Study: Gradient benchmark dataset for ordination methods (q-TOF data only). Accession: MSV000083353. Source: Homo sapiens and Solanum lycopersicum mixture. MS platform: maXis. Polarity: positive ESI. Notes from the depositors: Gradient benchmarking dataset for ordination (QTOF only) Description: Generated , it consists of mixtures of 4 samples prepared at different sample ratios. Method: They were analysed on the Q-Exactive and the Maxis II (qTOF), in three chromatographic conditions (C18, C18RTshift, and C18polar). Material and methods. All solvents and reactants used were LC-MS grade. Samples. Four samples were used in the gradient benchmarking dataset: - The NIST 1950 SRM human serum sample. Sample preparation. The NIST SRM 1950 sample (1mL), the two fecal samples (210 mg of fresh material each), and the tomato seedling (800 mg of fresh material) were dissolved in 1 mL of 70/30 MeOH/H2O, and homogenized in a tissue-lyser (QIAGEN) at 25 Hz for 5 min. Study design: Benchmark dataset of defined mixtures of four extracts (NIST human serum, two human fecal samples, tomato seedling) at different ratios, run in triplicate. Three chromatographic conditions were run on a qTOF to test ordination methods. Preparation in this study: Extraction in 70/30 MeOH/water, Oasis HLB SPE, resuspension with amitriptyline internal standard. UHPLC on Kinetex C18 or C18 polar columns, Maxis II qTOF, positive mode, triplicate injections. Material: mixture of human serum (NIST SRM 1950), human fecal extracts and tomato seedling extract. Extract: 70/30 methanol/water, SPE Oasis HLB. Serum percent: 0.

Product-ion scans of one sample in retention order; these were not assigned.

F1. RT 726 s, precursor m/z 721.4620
187.0255 -- 100
184.0714 -- 90
497.3112 -- 89
197.0444 -- 82
201.0411 -- 75
465.2036 -- 67
223.1011 -- 67
217.0543 -- 63
305.2843 -- 62
337.1085 -- 59
237.1125 -- 58
209.0895 -- 54
379.2154 -- 53
225.0417 -- 51
439.2370 -- 46
211.0233 -- 43
361.2014 -- 42
337.1603 -- 41
189.0200 -- 40
215.0610 -- 38
405.2961 -- 36
498.3160 -- 34
380.2176 -- 34
183.0292 -- 34
195.0693 -- 34
377.1946 -- 30
229.0348 -- 30
309.1678 -- 28

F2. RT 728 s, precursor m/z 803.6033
421.2917 -- 100
405.2975 -- 77
422.2971 -- 30
406.3022 -- 22
361.2691 -- 7
423.2971 -- 5
419.2776 -- 3
407.3058 -- 3
422.2461 -- 2
313.2682 -- 2

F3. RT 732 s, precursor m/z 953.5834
953.5847 -- 100
813.5096 -- 17
659.3533 -- 9
814.5121 -- 6
519.2947 -- 6
697.3394 -- 5
405.2938 -- 4
793.5737 -- 4

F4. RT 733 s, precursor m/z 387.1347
299.0616 -- 100
167.0567 -- 92
283.0291 -- 32
149.0433 -- 21
300.0588 -- 20
176.9726 -- 19
168.0561 -- 14
281.0538 -- 13
225.0456 -- 12
147.0642 -- 10
301.0585 -- 7
95.0222 -- 7
284.0298 -- 6
150.9686 -- 6
178.9643 -- 6
267.9992 -- 6
233.9943 -- 6
259.2092 -- 6

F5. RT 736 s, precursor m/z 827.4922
827.4880 -- 100
519.2932 -- 25
809.4700 -- 20
331.1855 -- 10
810.4745 -- 9
520.2877 -- 8
729.4219 -- 7
703.4120 -- 5
335.2580 -- 5
730.4200 -- 4
647.4039 -- 4
332.2015 -- 4
549.2670 -- 4
273.1866 -- 3
591.3130 -- 3
811.4810 -- 3
185.0394 -- 3
825.4886 -- 3
301.0966 -- 2
605.3425 -- 2
809.3461 -- 2
254.1339 -- 2
576.7796 -- 2

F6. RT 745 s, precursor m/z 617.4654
617.4570 -- 100
540.0054 -- 69
558.0140 -- 39
477.9890 -- 23
455.9874 -- 19
393.9659 -- 18
413.9799 -- 14
331.9574 -- 11
181.1259 -- 9
289.9431 -- 9
267.9445 -- 9
329.9572 -- 9
475.9949 -- 8
415.9645 -- 8
457.9837 -- 8
519.4017 -- 8
291.9373 -- 8
186.1275 -- 7
353.9480 -- 6
107.0835 -- 6
245.9314 -- 6
268.9860 -- 6
135.0809 -- 6
352.9308 -- 5
95.0882 -- 5
243.9266 -- 5
395.9697 -- 5
182.1208 -- 5

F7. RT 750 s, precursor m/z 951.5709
951.5607 -- 100
811.4899 -- 10
812.4944 -- 5
659.3783 -- 4
696.3281 -- 4
115.9649 -- 3
207.0684 -- 3

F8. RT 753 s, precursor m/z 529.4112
529.4078 -- 100
175.0799 -- 5

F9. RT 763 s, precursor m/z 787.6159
184.0724 -- 100
405.2971 -- 64
406.2994 -- 17
185.0769 -- 6
313.2749 -- 6
407.2998 -- 3
186.0819 -- 3
125.0185 -- 2
524.5131 -- 2
360.2298 -- 2
275.1987 -- 2
524.4736 -- 2

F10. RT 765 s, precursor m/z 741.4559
741.4525 -- 100
491.2642 -- 51
629.4402 -- 19
630.4442 -- 14
492.2617 -- 12
277.1822 -- 7
157.1010 -- 6
137.0596 -- 5
121.1042 -- 5
161.1238 -- 4
109.0994 -- 4
295.1920 -- 4
447.2456 -- 4
571.4376 -- 4
613.4464 -- 4
234.1930 -- 3
317.1771 -- 3
423.3086 -- 3
145.1079 -- 3
159.1236 -- 3
185.0445 -- 3
307.2240 -- 3
723.4345 -- 3
147.0627 -- 3
231.1728 -- 3
351.2212 -- 3

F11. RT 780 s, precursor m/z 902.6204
492.3098 -- 100
493.3144 -- 26
339.2690 -- 13
357.2808 -- 8
884.5995 -- 5
866.5889 -- 4
494.3185 -- 4
510.3266 -- 4
340.2737 -- 4
215.1794 -- 3
236.0930 -- 3
848.5880 -- 3
358.2847 -- 2
321.2610 -- 2
229.1586 -- 2

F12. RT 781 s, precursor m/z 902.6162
492.3106 -- 100
493.3150 -- 33
339.2692 -- 13
357.2780 -- 7
494.3186 -- 5
510.3246 -- 5
340.2739 -- 4
321.2583 -- 3
848.5844 -- 3
866.5837 -- 3
884.6014 -- 3
236.0903 -- 2
358.2790 -- 2
902.6042 -- 2
867.5987 -- 2

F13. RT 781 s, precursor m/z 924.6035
924.5953 -- 100
922.0124 -- 15
532.3024 -- 10
533.2925 -- 5
923.0184 -- 3

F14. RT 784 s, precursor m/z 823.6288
423.3081 -- 100
424.3129 -- 22
397.3099 -- 18
398.3170 -- 6
357.2820 -- 4
425.3206 -- 3
437.1953 -- 2

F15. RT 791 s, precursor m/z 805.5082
805.5104 -- 100
549.2711 -- 20
497.3083 -- 13
335.2628 -- 6
550.2593 -- 5
243.0800 -- 5
331.1873 -- 4
260.2175 -- 4
91.0382 -- 4
231.1338 -- 4
337.1579 -- 3

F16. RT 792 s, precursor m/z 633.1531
633.1486 -- 100
357.0648 -- 8
355.0694 -- 5
223.0636 -- 4
299.0633 -- 4
356.0719 -- 4
301.0589 -- 4
225.0592 -- 3
285.0075 -- 3
225.0447 -- 3
360.0262 -- 3
227.0385 -- 2
300.0624 -- 2
361.0266 -- 2
545.2549 -- 2
224.0624 -- 2
287.0069 -- 2
286.0180 -- 2
359.0212 -- 2
288.0160 -- 1
228.0428 -- 1
362.0250 -- 1
605.2834 -- 1
147.1139 -- 1
358.0594 -- 1
573.2477 -- 1
519.4056 -- 1
277.1761 -- 1

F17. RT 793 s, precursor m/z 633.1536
633.1499 -- 100
357.0682 -- 6
225.0579 -- 3
223.0634 -- 3
301.0609 -- 3
355.0719 -- 3
356.0713 -- 3
299.0626 -- 2
285.0113 -- 2
287.0077 -- 2
358.0652 -- 2
300.0610 -- 2
361.0275 -- 2
286.0109 -- 2
224.0674 -- 2
227.0406 -- 2
545.2542 -- 1
167.0550 -- 1
360.0282 -- 1
302.0619 -- 1
359.0638 -- 1
226.0459 -- 1
359.0355 -- 1
362.0261 -- 1
277.1783 -- 1
605.2797 -- 1
373.0963 -- 1
372.1057 -- 1

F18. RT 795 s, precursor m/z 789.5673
789.5629 -- 100
184.0727 -- 45
415.2854 -- 6
337.2697 -- 5
397.2715 -- 5
219.1742 -- 3
275.2047 -- 3
185.0783 -- 3
398.2763 -- 2
357.2790 -- 2
611.4686 -- 2
416.2852 -- 2
358.2792 -- 1
124.9973 -- 1
276.2094 -- 1
612.4658 -- 1
335.2592 -- 1
338.2780 -- 1
91.0538 -- 1

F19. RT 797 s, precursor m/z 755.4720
755.4710 -- 100
491.2632 -- 23
505.2757 -- 15
184.0735 -- 9
629.4409 -- 8
307.2228 -- 4
492.2644 -- 3
507.2974 -- 3
753.5332 -- 3
522.4280 -- 3
291.2273 -- 3
95.0807 -- 3
277.1859 -- 3
593.4280 -- 3
491.3626 -- 3
493.2539 -- 3
105.0721 -- 2
337.2687 -- 2
477.2615 -- 2
107.0504 -- 2
630.4786 -- 2
275.1992 -- 2
499.2085 -- 2
335.2502 -- 2

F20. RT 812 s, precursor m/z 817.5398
817.5375 -- 100
184.0705 -- 35
521.3057 -- 11
815.5254 -- 10
814.4982 -- 10
537.2998 -- 9
520.2563 -- 8
120.9649 -- 7
299.2627 -- 6
215.1725 -- 6
815.5828 -- 6
319.2121 -- 6
642.4692 -- 6
201.9942 -- 5
207.1003 -- 5
560.5013 -- 5

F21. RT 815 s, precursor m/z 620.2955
540.0062 -- 100
561.2858 -- 57
477.9906 -- 39
558.0162 -- 34
475.9931 -- 21
455.9875 -- 20
393.9717 -- 20
562.2896 -- 18
331.9543 -- 13
413.9767 -- 13
415.9717 -- 13
593.2798 -- 8
351.9607 -- 8
541.0101 -- 8
289.9440 -- 7
460.2265 -- 6
457.9816 -- 6
461.2302 -- 5
533.2544 -- 5
287.9476 -- 5
291.9385 -- 5
353.9551 -- 4
395.9673 -- 4
269.9377 -- 4
559.0190 -- 4
594.2769 -- 4
333.9494 -- 4
478.9888 -- 4

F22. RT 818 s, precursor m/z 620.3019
561.2862 -- 100
562.2897 -- 36
540.0062 -- 31
593.2776 -- 13
477.9901 -- 12
558.0171 -- 10
461.2334 -- 10
460.2254 -- 7
533.2548 -- 7
393.9703 -- 6
455.9876 -- 6
475.9938 -- 6
594.2803 -- 6
563.2927 -- 5
459.2175 -- 5
413.9774 -- 4
415.9733 -- 4
575.2639 -- 4
589.2808 -- 4
541.0092 -- 3
331.9534 -- 3
534.2577 -- 3
462.2369 -- 3
505.2230 -- 3
351.9611 -- 3
473.2334 -- 3
447.2166 -- 3
620.2994 -- 3

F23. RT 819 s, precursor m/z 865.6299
865.6207 -- 100
284.8187 -- 3
117.0936 -- 3
239.0919 -- 3
429.2404 -- 2
605.5652 -- 2

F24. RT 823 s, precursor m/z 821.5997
821.5950 -- 100
184.0738 -- 3
123.0803 -- 3
483.3509 -- 2
206.1470 -- 2
561.5216 -- 2
256.9758 -- 2

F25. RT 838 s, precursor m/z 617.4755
617.4774 -- 100
540.0065 -- 57
335.2192 -- 23
477.9903 -- 20
455.9977 -- 19
475.9968 -- 17
558.0172 -- 14
339.2486 -- 12
561.2955 -- 11
393.9738 -- 11
331.9470 -- 8
274.9348 -- 7
292.9231 -- 6
371.9664 -- 6
457.9864 -- 6
413.9760 -- 6
270.0030 -- 5
415.9634 -- 5
131.0859 -- 5
351.9575 -- 5
107.0895 -- 5
287.9460 -- 5
290.9060 -- 5
318.2057 -- 4
92.9743 -- 4
478.9632 -- 4
599.4540 -- 4

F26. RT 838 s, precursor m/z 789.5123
184.0734 -- 100
789.5078 -- 31
185.0773 -- 10
533.2745 -- 6
534.2786 -- 4
497.3047 -- 3
186.0769 -- 3
786.5813 -- 3
787.6266 -- 2
184.0232 -- 2

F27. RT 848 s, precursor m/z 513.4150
513.4102 -- 100
283.2614 -- 30
262.2498 -- 22
256.2610 -- 21
257.2600 -- 6
284.2619 -- 5

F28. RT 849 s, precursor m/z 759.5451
184.0736 -- 100
277.1766 -- 15
137.0605 -- 13
262.2570 -- 13
163.1494 -- 13
613.4460 -- 11
185.0816 -- 11
278.1853 -- 9
337.2709 -- 8
295.1848 -- 8
245.2230 -- 7
175.1484 -- 7
531.4021 -- 7
262.2288 -- 7
121.0997 -- 7
173.1319 -- 6
291.2254 -- 6
249.1860 -- 6
142.1638 -- 6
185.1286 -- 6
317.2487 -- 6
149.1308 -- 5
289.1852 -- 5
150.1358 -- 5
137.0979 -- 5
187.1547 -- 5
335.2484 -- 5
280.2586 -- 5

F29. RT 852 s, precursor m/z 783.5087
184.0723 -- 100
783.4995 -- 59
505.2845 -- 9
519.2833 -- 8
185.0796 -- 7
184.0378 -- 6
668.4664 -- 5
145.1064 -- 4
505.2463 -- 4
347.2554 -- 4
654.4650 -- 3

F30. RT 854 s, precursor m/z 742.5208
262.2519 -- 100
263.2547 -- 30
414.2163 -- 25
739.5446 -- 22
516.4789 -- 21
627.4598 -- 15
250.2499 -- 15
534.4850 -- 13
416.2058 -- 13
628.4633 -- 12
280.2617 -- 12
272.2603 -- 12
608.4185 -- 11
354.1908 -- 10
738.5338 -- 10
245.2279 -- 9
739.4566 -- 8
355.2098 -- 8
590.4080 -- 8
426.2192 -- 8
740.5521 -- 7
357.1979 -- 6
184.0685 -- 6
696.5247 -- 6
228.0532 -- 6
356.2031 -- 5
417.2162 -- 5
504.4767 -- 5

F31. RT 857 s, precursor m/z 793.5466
793.5409 -- 100
736.5346 -- 38
497.3098 -- 20
737.5319 -- 16
184.0744 -- 14
537.3062 -- 12
262.2496 -- 9
238.2518 -- 7
791.5240 -- 7
518.2711 -- 7
498.3157 -- 7
137.0423 -- 6
288.2367 -- 6
523.9603 -- 5
693.4061 -- 5

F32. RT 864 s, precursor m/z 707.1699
707.1672 -- 100
355.0687 -- 8
356.0627 -- 8
357.0629 -- 7
595.4667 -- 7
223.0603 -- 6
361.0273 -- 4
705.4291 -- 4
358.0651 -- 4
360.0302 -- 4
285.0058 -- 4
575.4932 -- 3
576.4984 -- 3
286.0098 -- 3
302.0607 -- 3
176.0079 -- 3
598.4896 -- 3
359.0183 -- 3
301.0621 -- 3
431.0850 -- 3
593.4429 -- 3
173.0200 -- 2
705.5188 -- 2
91.0559 -- 2
298.0752 -- 2
375.0917 -- 2
355.0233 -- 2
243.2102 -- 2

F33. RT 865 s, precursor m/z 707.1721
707.1682 -- 100
357.0703 -- 6
355.0694 -- 4
299.0639 -- 4
356.0688 -- 4
223.0652 -- 4
301.0612 -- 3
361.0284 -- 3
300.0622 -- 2
224.0659 -- 2
225.0561 -- 2
358.0702 -- 2
360.0293 -- 2
431.0914 -- 2
285.0103 -- 2
373.0962 -- 2
226.0441 -- 2
359.0297 -- 1
287.0072 -- 1
374.0934 -- 1
286.0130 -- 1
167.0527 -- 1
227.0403 -- 1
430.0843 -- 1
362.0259 -- 1
372.1044 -- 1
343.0132 -- 1
595.4599 -- 1

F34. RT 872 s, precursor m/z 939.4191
771.4959 -- 100
772.5046 -- 44
773.5052 -- 14
493.2831 -- 7
491.2495 -- 6
771.4197 -- 6
521.3091 -- 4
309.2471 -- 3
774.5060 -- 3
519.2834 -- 3
211.1331 -- 3
335.2632 -- 3
492.2720 -- 3
175.1400 -- 3
123.1162 -- 3
124.9383 -- 2

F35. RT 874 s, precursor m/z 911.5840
655.3300 -- 100
659.3496 -- 82
771.4996 -- 53
161.0244 -- 51
772.5300 -- 48
631.5087 -- 47

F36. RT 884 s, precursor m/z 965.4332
797.5135 -- 100
798.5242 -- 50
519.2920 -- 16
799.5215 -- 13
797.4051 -- 6
520.2982 -- 6
797.3170 -- 3
800.5082 -- 3
194.1184 -- 3

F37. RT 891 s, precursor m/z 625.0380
622.0284 -- 100
623.0316 -- 34
540.0057 -- 15
477.9883 -- 5
558.0187 -- 5
541.0093 -- 5
393.9713 -- 4
475.9949 -- 3
455.9866 -- 3
413.9771 -- 3
331.9540 -- 2
415.9724 -- 2

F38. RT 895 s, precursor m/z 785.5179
184.0730 -- 100
785.5223 -- 38
507.3037 -- 5
519.3004 -- 5
521.2966 -- 5
505.2753 -- 3
185.0818 -- 3
184.0424 -- 2

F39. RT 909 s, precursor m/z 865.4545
697.5373 -- 100
698.5391 -- 41
699.5463 -- 13
697.4393 -- 6
301.1224 -- 5
166.0588 -- 5
377.2161 -- 5

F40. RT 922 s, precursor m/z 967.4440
799.5374 -- 100
800.5340 -- 57
801.5385 -- 12
519.2949 -- 5
521.3084 -- 4
802.5287 -- 3
522.3119 -- 3

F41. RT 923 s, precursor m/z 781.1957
781.1893 -- 100
356.0722 -- 25
357.0690 -- 24
355.0707 -- 22
299.0609 -- 20
301.0656 -- 17
360.0288 -- 15
223.0608 -- 13
361.0280 -- 10
225.0561 -- 9
359.0320 -- 9
224.0641 -- 8
372.1078 -- 8
300.0634 -- 8
371.1047 -- 7
431.0897 -- 7
168.0550 -- 6
374.0938 -- 6
184.0736 -- 6
432.0885 -- 5
341.0156 -- 5
358.0629 -- 5
430.0990 -- 5
373.0710 -- 5
303.0159 -- 4
373.1010 -- 4
359.0706 -- 4
287.0049 -- 4

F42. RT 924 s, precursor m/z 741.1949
299.0620 -- 100
359.0266 -- 53
167.0551 -- 52
239.0940 -- 37
225.0435 -- 24
300.0621 -- 23
281.0517 -- 20
301.0606 -- 17
415.0363 -- 16
360.0302 -- 15
355.0698 -- 14
149.0461 -- 13
344.9754 -- 13
240.0961 -- 11
285.0101 -- 8
416.0376 -- 8
168.0555 -- 8
341.0217 -- 8
361.0310 -- 7
262.2499 -- 7
226.0443 -- 6
417.0363 -- 6
356.0634 -- 6
430.0865 -- 5
283.0390 -- 5
429.0827 -- 5
304.2669 -- 5
221.0875 -- 5

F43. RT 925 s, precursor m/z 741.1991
299.0614 -- 100
359.0289 -- 53
167.0552 -- 41
239.0954 -- 33
225.0421 -- 23
300.0627 -- 22
415.0360 -- 22
344.9760 -- 17
355.0692 -- 17
360.0307 -- 16
281.0507 -- 15
149.0445 -- 13
285.0091 -- 12
361.0266 -- 10
301.0602 -- 10
341.0172 -- 9
416.0362 -- 9
221.0854 -- 8
168.0551 -- 6
240.0950 -- 6
429.0906 -- 6
356.0712 -- 6
226.0421 -- 6
147.0651 -- 5
417.0331 -- 4
282.0512 -- 4
345.9768 -- 4
503.1079 -- 4

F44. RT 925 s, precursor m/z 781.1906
781.1859 -- 100
357.0683 -- 18
355.0700 -- 15
356.0718 -- 14
299.0616 -- 11
300.0623 -- 8
361.0257 -- 8
301.0616 -- 8
373.0961 -- 8
358.0675 -- 7
359.0308 -- 7
223.0626 -- 7
360.0273 -- 6
285.0067 -- 5
431.0850 -- 5
371.0998 -- 4
287.0074 -- 4
225.0586 -- 4
372.1053 -- 4
167.0541 -- 3
224.0639 -- 3
430.0873 -- 3
362.0282 -- 3
286.0109 -- 3
302.0588 -- 3
375.0770 -- 2
374.0953 -- 2
429.0926 -- 2

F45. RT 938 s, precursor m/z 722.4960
495.2665 -- 100
551.3259 -- 80
607.3927 -- 54
685.4391 -- 41
496.2692 -- 33
663.4484 -- 28
552.3314 -- 24
608.3941 -- 23
439.1999 -- 20
664.4579 -- 11
507.4024 -- 7
597.4894 -- 6
495.2150 -- 6
553.3454 -- 5
609.3903 -- 5
497.2722 -- 4
664.3942 -- 4
440.1800 -- 4
592.4342 -- 3
177.1179 -- 3
703.4260 -- 3
383.1405 -- 3
495.1379 -- 3
591.4443 -- 3
307.2757 -- 3
575.4981 -- 3
275.2029 -- 3
219.1750 -- 3

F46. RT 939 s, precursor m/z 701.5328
401.2631 -- 100
701.5317 -- 95
402.2708 -- 18
575.5007 -- 10
403.2704 -- 6
698.5292 -- 6
323.2542 -- 6
699.5205 -- 5
246.2331 -- 5
576.5269 -- 5
417.2776 -- 5
109.0969 -- 5
342.2474 -- 4
179.1333 -- 4
266.2906 -- 4
589.3171 -- 4
175.1530 -- 4

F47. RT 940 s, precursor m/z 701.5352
401.2665 -- 100
701.5304 -- 81
402.2691 -- 23
403.2688 -- 6
323.2544 -- 6
324.2485 -- 2
599.5048 -- 2
699.5234 -- 2
125.0215 -- 2

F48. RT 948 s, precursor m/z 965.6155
965.6085 -- 100
681.3489 -- 8

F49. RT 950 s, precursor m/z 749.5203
749.5198 -- 100
493.2749 -- 24
497.3106 -- 12
471.2918 -- 5
494.2760 -- 5
575.4982 -- 5
498.3189 -- 4
233.1837 -- 4
277.1725 -- 4
117.0908 -- 4
278.1749 -- 3
709.3916 -- 3
239.2362 -- 3
165.0907 -- 3
310.2375 -- 3
634.4503 -- 3
240.2493 -- 3
249.1781 -- 3
257.2564 -- 3
97.0277 -- 3
123.0382 -- 3
617.4698 -- 3

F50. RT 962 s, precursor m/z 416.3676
151.0742 -- 100
191.1063 -- 30
150.0680 -- 18
119.0838 -- 12
152.0776 -- 11
177.0894 -- 9
192.1145 -- 5
205.1225 -- 5
135.0776 -- 4
107.0818 -- 4
153.0902 -- 4
164.0789 -- 4
93.0741 -- 4
91.0526 -- 3
163.0687 -- 3
95.0826 -- 3
174.9913 -- 3

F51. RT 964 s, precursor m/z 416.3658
151.0744 -- 100
191.1066 -- 21
150.0668 -- 20
416.3663 -- 16
152.0797 -- 11
177.0909 -- 9
205.1214 -- 7
192.1084 -- 4
119.0840 -- 3
122.0725 -- 3
164.0802 -- 3
137.0570 -- 3
163.0757 -- 2
123.0790 -- 2
